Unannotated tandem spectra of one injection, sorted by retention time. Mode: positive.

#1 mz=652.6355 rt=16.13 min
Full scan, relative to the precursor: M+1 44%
```text
- 59.0612 999
```

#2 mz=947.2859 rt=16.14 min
```text
- 346.7817 999
- 932.5160 984
- 601.7964 964
- 584.7731 960
- 110.0478 932
- 701.4781 869
- 349.0826 826
- 74.1018 788
```

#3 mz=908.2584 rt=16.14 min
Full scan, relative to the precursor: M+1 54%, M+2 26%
```text
- 908.2604 999
- 91.0581 396
- 114.0739 171
- 73.0476 155
- 299.0618 141
- 167.0560 92
- 429.0879 89
- 359.0286 87
- 239.0960 86
- 431.0883 80
- 285.0083 71
- 355.0670 69
- 361.0287 66
- 225.0428 58
- 430.0864 53
- 215.0398 53
- 360.0319 51
- 268.9782 51
- 240.0938 49
- 891.2288 46
- 146.0109 44
- 75.8718 44
- 648.6845 43
```

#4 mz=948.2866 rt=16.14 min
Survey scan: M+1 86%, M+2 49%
```text
- 526.2010 999
- 481.8243 947
- 746.8452 945
- 184.2454 913
- 70.6199 800
- 66.5070 791
```

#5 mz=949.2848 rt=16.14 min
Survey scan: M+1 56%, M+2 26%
```text
- 949.2806 999
- 143.0342 621
- 303.8633 612
- 426.1086 561
```

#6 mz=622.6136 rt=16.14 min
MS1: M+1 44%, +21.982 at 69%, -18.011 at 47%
```text
- 604.6030 999
- 264.2681 617
- 82.0657 138
- 252.2682 113
- 172.1938 85
- 198.8271 83
- 309.8655 79
- 393.1396 76
```

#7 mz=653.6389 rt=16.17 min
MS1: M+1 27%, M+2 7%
```text
- 59.0613 999
- 626.5401 251
- 238.3023 229
- 459.2356 223
- 93.0192 214
- 128.8426 211
- 278.8057 210
- 113.0487 191
```

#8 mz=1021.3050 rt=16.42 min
```text
- 1021.3042 999
- 89.2085 433
- 169.7533 431
- 236.7255 390
- 91.2206 366
```

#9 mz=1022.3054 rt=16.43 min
```text
- 1022.3109 999
- 145.5341 540
- 99.8085 534
- 83.3404 481
- 143.6201 474
- 502.6617 450
- 83.4965 436
- 142.2771 435
- 224.4391 428
- 152.3976 418
- 109.2158 413
```

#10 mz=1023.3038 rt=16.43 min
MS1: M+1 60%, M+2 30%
```text
- 1023.3074 999
- 976.6415 780
- 594.4875 769
- 828.6232 715
- 125.0933 710
- 141.9441 674
```

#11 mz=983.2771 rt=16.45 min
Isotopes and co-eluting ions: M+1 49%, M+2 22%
```text
- 983.2805 999
- 91.0580 368
- 114.0738 190
- 167.0555 160
- 303.8175 155
- 299.0613 140
- 239.0953 129
- 73.0474 126
- 361.0279 91
- 824.0828 77
- 300.0597 77
- 319.3288 77
- 211.0732 73
- 269.9723 71
- 431.0917 70
```

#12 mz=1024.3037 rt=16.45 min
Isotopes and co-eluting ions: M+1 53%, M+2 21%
```text
- 690.6113 999
- 75.3526 966
- 148.5687 943
- 193.9718 752
```

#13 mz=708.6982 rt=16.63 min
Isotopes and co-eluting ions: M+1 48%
```text
- 59.0612 999
```

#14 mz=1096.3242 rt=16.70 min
```text
- 1015.2836 999
- 517.2889 889
- 122.9006 878
- 915.7549 866
- 246.0274 857
```

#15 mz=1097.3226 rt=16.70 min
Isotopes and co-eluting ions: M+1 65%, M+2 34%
```text
- 133.9580 999
- 999.2538 948
- 711.8481 878
- 614.3099 782
```

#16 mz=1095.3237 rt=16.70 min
```text
- 303.8166 999
- 118.8343 511
- 96.0552 437
- 524.2288 430
- 437.6896 425
```

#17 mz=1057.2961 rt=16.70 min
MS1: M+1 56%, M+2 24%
```text
- 1057.2982 999
- 91.0581 255
- 114.0736 180
- 73.0475 145
- 299.0631 108
- 239.0962 95
- 167.0561 78
- 355.0727 75
- 300.0638 74
- 225.0442 74
- 285.0110 67
- 240.0973 55
- 505.1060 46
- 149.0459 45
- 301.0601 44
- 429.0900 44
- 356.0742 40
- 1040.2819 40
- 359.0324 38
- 360.0332 38
- 357.0692 35
- 169.0532 32
- 504.1093 29
- 227.0212 29
- 361.0264 28
- 74.0467 27
- 643.9051 26
- 339.2691 25
- 224.1051 25
- 306.9217 24
- 268.9774 24
- 129.8726 24
```

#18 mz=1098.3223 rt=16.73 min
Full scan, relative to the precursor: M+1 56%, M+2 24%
```text
- 823.5683 999
- 610.6588 998
- 1061.7609 995
- 714.7117 974
- 728.9279 923
- 565.7661 872
```

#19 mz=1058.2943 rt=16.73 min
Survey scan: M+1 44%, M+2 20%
```text
- 1058.2997 999
- 91.0579 428
- 303.8678 214
- 114.0734 150
- 93.0266 140
- 514.3329 125
- 509.0869 118
- 562.8778 114
```

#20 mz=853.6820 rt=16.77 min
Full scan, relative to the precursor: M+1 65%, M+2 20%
```text
- 303.8163 999
- 256.4430 425
- 85.3549 400
- 59.3697 387
```

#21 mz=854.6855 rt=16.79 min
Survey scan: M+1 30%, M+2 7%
```text
- 574.3446 999
- 77.1074 830
- 122.9293 823
- 61.9691 812
```

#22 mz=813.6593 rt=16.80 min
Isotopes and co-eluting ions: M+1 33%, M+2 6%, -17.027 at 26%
```text
- 197.0811 999
- 81.0705 469
- 669.0172 418
- 180.0037 360
```

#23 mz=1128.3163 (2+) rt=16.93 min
```text
- 1128.3173 999
- 91.0581 310
- 299.0619 263
- 239.0954 202
- 429.0906 200
- 114.0737 196
- 355.0700 175
- 225.0434 157
- 359.0288 138
- 167.0559 135
- 285.0106 92
- 344.9775 78
- 503.1101 74
- 268.9803 69
- 1111.3003 68
- 227.0233 66
- 267.0005 59
- 418.9960 48
- 149.0455 44
- 221.0850 43
- 373.0807 38
- 303.8130 33
- 369.1260 28
- 190.0713 27
- 117.7407 24
- 322.0792 23
- 937.5769 22
- 119.4123 21
- 220.4287 20
- 93.0355 20
- 348.8093 19
- 118.7491 18
- 297.2290 17
```

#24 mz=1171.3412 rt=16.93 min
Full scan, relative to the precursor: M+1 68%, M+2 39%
```text
- 303.8635 999
- 334.8293 879
- 783.5320 732
- 82.9623 640
```

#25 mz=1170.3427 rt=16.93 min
```text
- 245.9744 999
- 310.6017 881
- 134.6410 872
- 102.0525 799
- 133.9605 758
```

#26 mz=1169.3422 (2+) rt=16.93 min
```text
- 313.1818 999
- 406.2642 960
- 173.2262 937
- 227.7247 899
- 234.4129 885
```

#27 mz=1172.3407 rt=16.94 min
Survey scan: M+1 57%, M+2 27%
```text
- 250.6489 999
- 494.6697 915
- 284.0095 858
- 316.6386 806
- 91.7836 741
```

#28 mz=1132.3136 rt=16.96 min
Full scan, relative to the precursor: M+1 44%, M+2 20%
```text
- 1132.3176 999
- 91.0582 219
- 114.0738 125
- 167.0558 120
- 239.0948 94
- 355.0685 82
- 1115.2723 75
- 301.0621 74
- 431.0847 70
- 357.0629 66
- 299.0627 59
- 359.0241 58
- 806.1008 51
- 345.9741 50
- 851.3613 49
- 240.0939 47
- 669.0963 45
```

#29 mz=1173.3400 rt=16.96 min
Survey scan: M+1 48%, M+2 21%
```text
- 1173.3376 999
- 443.7050 869
- 410.8843 842
- 635.9710 838
- 815.1130 823
- 290.0579 821
- 621.0829 788
- 92.0398 773
- 115.0742 768
```

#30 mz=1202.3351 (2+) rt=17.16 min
```text
- 1202.3367 999
- 299.0617 194
- 429.0892 185
- 239.0951 180
- 91.0581 165
- 355.0698 145
- 225.0427 131
- 503.1107 114
- 167.0557 106
- 359.0284 100
- 114.0738 88
- 227.0215 79
- 285.0108 68
- 344.9795 56
- 149.0453 51
- 1185.3262 46
- 266.9991 46
- 268.9796 37
- 221.0846 36
- 418.9972 35
- 295.1062 27
- 369.1246 27
- 190.0733 22
- 83.4882 21
- 227.6410 20
- 530.6665 20
- 342.9963 19
- 178.3423 18
- 815.9103 17
```

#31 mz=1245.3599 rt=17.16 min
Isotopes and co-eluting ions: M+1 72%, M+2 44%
```text
- 254.0913 999
- 149.0919 948
- 143.9947 926
- 318.0151 920
```

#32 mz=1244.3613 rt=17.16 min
```text
- 303.8173 999
- 850.2022 578
- 620.0244 577
- 514.9241 495
- 164.8566 479
- 87.8913 458
```

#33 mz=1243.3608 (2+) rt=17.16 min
```text
- 177.7708 999
- 387.7639 995
- 190.3528 986
- 902.4003 971
- 135.8004 930
- 367.4214 917
```

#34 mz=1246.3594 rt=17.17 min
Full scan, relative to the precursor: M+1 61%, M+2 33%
```text
- 303.8183 999
- 1164.6975 651
- 1129.2538 543
- 883.5265 502
- 187.8207 492
- 259.0417 449
- 167.8995 437
```

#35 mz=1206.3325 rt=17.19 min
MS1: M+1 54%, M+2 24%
```text
- 1206.3320 999
- 114.0740 120
- 299.0623 116
- 239.0947 101
- 225.0414 79
- 355.0663 74
- 1189.3199 71
- 431.0919 66
- 91.0579 65
- 746.3198 64
- 1074.0133 61
- 167.0550 60
- 883.0959 57
- 104.9479 56
- 90.0544 56
- 845.9200 55
- 429.0906 49
```

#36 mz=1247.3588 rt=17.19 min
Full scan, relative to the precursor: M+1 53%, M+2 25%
```text
- 133.9527 999
- 129.1683 777
- 718.9568 775
- 695.2773 693
```

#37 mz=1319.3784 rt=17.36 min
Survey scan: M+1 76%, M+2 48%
```text
- 1216.4056 999
- 605.6937 957
- 713.6784 949
- 167.1934 931
- 218.2083 789
```

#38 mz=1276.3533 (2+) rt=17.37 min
```text
- 1276.3535 999
- 239.0949 197
- 299.0621 196
- 429.0901 162
- 355.0699 138
- 167.0555 115
- 503.1095 111
- 225.0421 109
- 91.0579 91
- 359.0294 89
- 285.0106 78
- 1259.3228 68
- 114.0735 64
- 227.0226 59
- 268.9796 48
- 149.0453 42
- 344.9766 41
- 266.9995 36
- 295.1045 33
- 190.0715 32
- 221.0856 26
- 577.1286 25
- 782.7520 25
- 1099.8949 22
- 190.7338 22
- 1283.9517 21
- 127.7487 20
- 158.2938 18
```

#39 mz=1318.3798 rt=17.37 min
```text
- 1318.3782 999
- 474.4065 689
- 560.5079 663
- 822.7708 651
- 134.9385 572
```

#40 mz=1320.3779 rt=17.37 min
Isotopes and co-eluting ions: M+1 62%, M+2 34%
```text
- 968.3484 999
- 238.0792 877
- 362.4869 789
- 167.1386 772
```

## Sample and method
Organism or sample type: Mus musculus
MS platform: Thermo Q Exactive HF hybrid Orbitrap
Study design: Murine pancreatic cancer cells were treated with the glutamine antagonist DON or vehicle and analysed by lipidomics. The study asks how broad glutamine antagonism changes membrane lipid levels in PDAC cells.
Sample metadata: material: Cultured cells; treatment: vehicle; vehicle: Vehicle; chromatography: HILIC; WatersTM CSH-C18 (2.1 x100 mm, 1.7 μm)
Data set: Targeting Pancreatic Cancer Metabolic Dependencies through Glutamine Antagonism (Lipidomics mus musculus)
Accession: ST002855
